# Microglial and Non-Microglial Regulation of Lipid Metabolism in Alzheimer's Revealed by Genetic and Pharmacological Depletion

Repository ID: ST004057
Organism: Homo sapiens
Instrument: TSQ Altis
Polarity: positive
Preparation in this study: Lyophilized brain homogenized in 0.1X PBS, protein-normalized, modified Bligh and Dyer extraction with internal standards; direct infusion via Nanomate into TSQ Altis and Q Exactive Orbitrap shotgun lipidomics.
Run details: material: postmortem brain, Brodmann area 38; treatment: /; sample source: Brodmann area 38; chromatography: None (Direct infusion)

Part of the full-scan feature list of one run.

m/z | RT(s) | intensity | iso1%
766.6 | 338 | 1.4e7 | 49
794.6 | 338 | 3.4e6 | 63
816.6 | 338 | 2.5e6 | -
713.5 | 338 | 1.8e6 | -
812.6 | 338 | 1.6e6 | -
808.6 | 338 | 1.6e6 | -
818.7 | 338 | 1.4e6 | -
777.8 | 338 | 1.3e6 | -
820.6 | 338 | 1.3e6 | -
827.5 | 338 | 7.0e5 | -
625.2 | 339 | 1.7e6 | -
649.6 | 339 | 8.5e5 | -
729.8 | 339 | 6.1e5 | -
629.1 | 341 | 5.7e5 | -
616.0 | 341 | 4.9e5 | -
664.3 | 341 | 6.0e5 | -
683.6 | 342 | 5.8e5 | -
696.9 | 342 | 5.4e5 | -
635.1 | 342 | 4.4e5 | -
669.8 | 343 | 7.6e5 | -
644.1 | 343 | 5.3e5 | -
719.1 | 344 | 4.7e5 | -
648.2 | 344 | 4.6e5 | -
609.6 | 344 | 4.6e5 | -
696.0 | 344 | 3.9e5 | -
617.8 | 345 | 7.9e5 | -
677.8 | 345 | 8.5e5 | -
643.8 | 346 | 4.1e5 | -
760.6 | 348 | 6.4e6 | -
747.2 | 348 | 5.8e5 | -
826.5 | 349 | 2.3e6 | 52
854.6 | 349 | 2.0e6 | 69
828.6 | 349 | 1.3e6 | -
856.6 | 349 | 1.2e6 | -
936.6 | 349 | 5.6e5 | -
732.4 | 386 | 4.2e7 | 48
685.3 | 386 | 1.4e7 | 43
701.5 | 386 | 1.3e7 | 56
745.5 | 386 | 1.2e7 | 57
714.3 | 386 | 8.6e6 | -
750.4 | 386 | 8.1e6 | 55
789.6 | 386 | 7.5e6 | 60
715.4 | 386 | 6.6e6 | 40
705.5 | 386 | 6.3e6 | 50
667.3 | 386 | 6.0e6 | 43
749.5 | 386 | 5.4e6 | -
833.7 | 386 | 4.7e6 | 51
752.4 | 386 | 4.5e6 | 58
831.6 | 386 | 4.4e6 | 70
721.5 | 386 | 4.2e6 | 64
971.6 | 386 | 4.1e6 | 68
793.6 | 386 | 4.0e6 | -
970.6 | 386 | 4.0e6 | -
874.6 | 386 | 3.9e6 | 63
717.6 | 386 | 3.6e6 | -
923.6 | 386 | 3.5e6 | 61
627.4 | 386 | 3.5e6 | 57
677.5 | 386 | 3.5e6 | 60
759.6 | 386 | 3.2e6 | -
669.4 | 386 | 3.1e6 | -
777.4 | 386 | 3.1e6 | 59
763.6 | 386 | 3.0e6 | -
727.3 | 386 | 3.0e6 | -
700.5 | 386 | 2.9e6 | -
758.5 | 386 | 2.8e6 | -
783.6 | 386 | 2.7e6 | -
718.6 | 386 | 2.7e6 | -
711.3 | 386 | 2.6e6 | -
860.6 | 386 | 2.6e6 | 72
803.6 | 386 | 2.6e6 | 73
684.3 | 386 | 2.5e6 | -
730.4 | 386 | 2.5e6 | -
837.6 | 386 | 2.5e6 | 73
895.3 | 386 | 2.4e6 | 91
809.6 | 386 | 2.4e6 | -
692.5 | 386 | 2.4e6 | -
699.5 | 386 | 2.4e6 | -
897.5 | 386 | 2.3e6 | 53
877.7 | 386 | 2.3e6 | 71
693.4 | 386 | 2.3e6 | -
691.4 | 386 | 2.3e6 | -
728.4 | 386 | 2.3e6 | -
805.6 | 386 | 2.2e6 | 72
649.3 | 386 | 2.2e6 | -
821.5 | 386 | 2.1e6 | 59
754.6 | 386 | 2.1e6 | 64
720.5 | 386 | 2.1e6 | -
689.4 | 386 | 2.1e6 | -
719.5 | 386 | 2.0e6 | -
743.5 | 386 | 2.0e6 | -
779.5 | 386 | 2.0e6 | -
780.6 | 386 | 2.0e6 | -
811.7 | 386 | 2.0e6 | -
775.5 | 386 | 2.0e6 | -
902.6 | 386 | 1.9e6 | 68
744.5 | 386 | 1.9e6 | -
942.6 | 386 | 1.9e6 | 81
729.5 | 386 | 1.9e6 | -
859.5 | 386 | 1.9e6 | -
787.5 | 386 | 1.8e6 | -
710.3 | 386 | 1.8e6 | -
776.5 | 386 | 1.8e6 | -
847.6 | 386 | 1.8e6 | -
886.6 | 386 | 1.7e6 | 83
853.5 | 386 | 1.7e6 | -
819.6 | 386 | 1.7e6 | -
651.4 | 386 | 1.7e6 | -
802.5 | 386 | 1.6e6 | -
771.5 | 386 | 1.6e6 | -
683.4 | 386 | 1.6e6 | -
905.6 | 386 | 1.6e6 | 68
849.6 | 386 | 1.6e6 | -
921.6 | 386 | 1.5e6 | 76
807.6 | 386 | 1.5e6 | -
881.6 | 386 | 1.4e6 | 60
801.6 | 386 | 1.4e6 | -
888.6 | 386 | 1.4e6 | 70
786.5 | 386 | 1.4e6 | -
845.6 | 386 | 1.4e6 | -
825.5 | 386 | 1.3e6 | -
823.6 | 386 | 1.3e6 | -
773.4 | 386 | 1.2e6 | -
914.6 | 386 | 1.2e6 | -
666.3 | 386 | 1.2e6 | -
830.6 | 386 | 1.2e6 | -
941.6 | 386 | 1.2e6 | -
857.6 | 386 | 1.2e6 | 81
915.6 | 386 | 1.2e6 | 75
698.5 | 386 | 1.2e6 | -
892.6 | 386 | 1.1e6 | 90
998.6 | 386 | 1.1e6 | -
873.6 | 386 | 1.0e6 | -
909.5 | 386 | 1.0e6 | 80
939.6 | 386 | 9.9e5 | -
984.7 | 386 | 9.9e5 | 59
937.6 | 386 | 9.9e5 | 62
864.6 | 386 | 9.6e5 | -
872.6 | 386 | 9.5e5 | -
913.7 | 386 | 9.3e5 | -
911.6 | 386 | 9.3e5 | 67
891.5 | 386 | 9.1e5 | -
884.5 | 386 | 8.7e5 | -
928.7 | 386 | 7.9e5 | -
868.5 | 386 | 7.8e5 | -
997.5 | 386 | 7.7e5 | -
918.5 | 386 | 6.4e5 | -
988.5 | 386 | 6.4e5 | -
969.5 | 386 | 5.8e5 | -
933.6 | 386 | 5.7e5 | -
983.6 | 386 | 3.9e5 | -
613.5 | 387 | 1.0e7 | 41
657.5 | 387 | 9.9e6 | 44
617.5 | 387 | 9.0e6 | 38
661.5 | 387 | 4.1e6 | 43
611.3 | 387 | 3.4e6 | -
633.4 | 387 | 3.2e6 | 50
629.4 | 387 | 3.2e6 | 47
673.5 | 387 | 2.9e6 | -
694.4 | 387 | 2.8e6 | 72
607.4 | 387 | 2.6e6 | -
671.4 | 387 | 2.5e6 | 48
643.3 | 387 | 2.5e6 | 30
709.4 | 387 | 2.3e6 | -
609.3 | 387 | 2.3e6 | 46
612.4 | 387 | 2.2e6 | -
621.4 | 387 | 2.0e6 | -
653.5 | 387 | 1.9e6 | -
654.4 | 387 | 1.8e6 | -
641.4 | 387 | 1.8e6 | -
631.4 | 387 | 1.7e6 | 59
608.4 | 387 | 1.7e6 | -
725.4 | 387 | 1.7e6 | -
655.3 | 387 | 1.6e6 | -
656.5 | 387 | 1.5e6 | -
644.3 | 387 | 1.5e6 | -
616.5 | 387 | 1.4e6 | -
664.6 | 387 | 1.4e6 | -
640.4 | 387 | 1.3e6 | -
665.5 | 387 | 1.2e6 | -
639.4 | 387 | 1.2e6 | -
642.4 | 387 | 1.2e6 | -
626.5 | 387 | 1.2e6 | -
647.4 | 387 | 8.5e5 | -
964.7 | 387 | 3.9e5 | -
600.4 | 388 | 1.8e6 | -
625.3 | 388 | 1.5e6 | 47
665.1 | 388 | 8.4e5 | -
996.6 | 388 | 4.3e5 | -
651.8 | 389 | 1.1e6 | -
649.9 | 389 | 7.9e5 | -
647.0 | 390 | 6.9e5 | -
670.8 | 390 | 5.8e5 | -
829.1 | 390 | 3.9e5 | -
707.2 | 390 | 5.2e5 | -
729.1 | 390 | 5.0e5 | -
717.2 | 390 | 4.2e5 | -
832.1 | 391 | 4.7e5 | -
658.1 | 391 | 3.9e5 | -
873.1 | 391 | 3.9e5 | -
686.1 | 393 | 8.7e5 | -
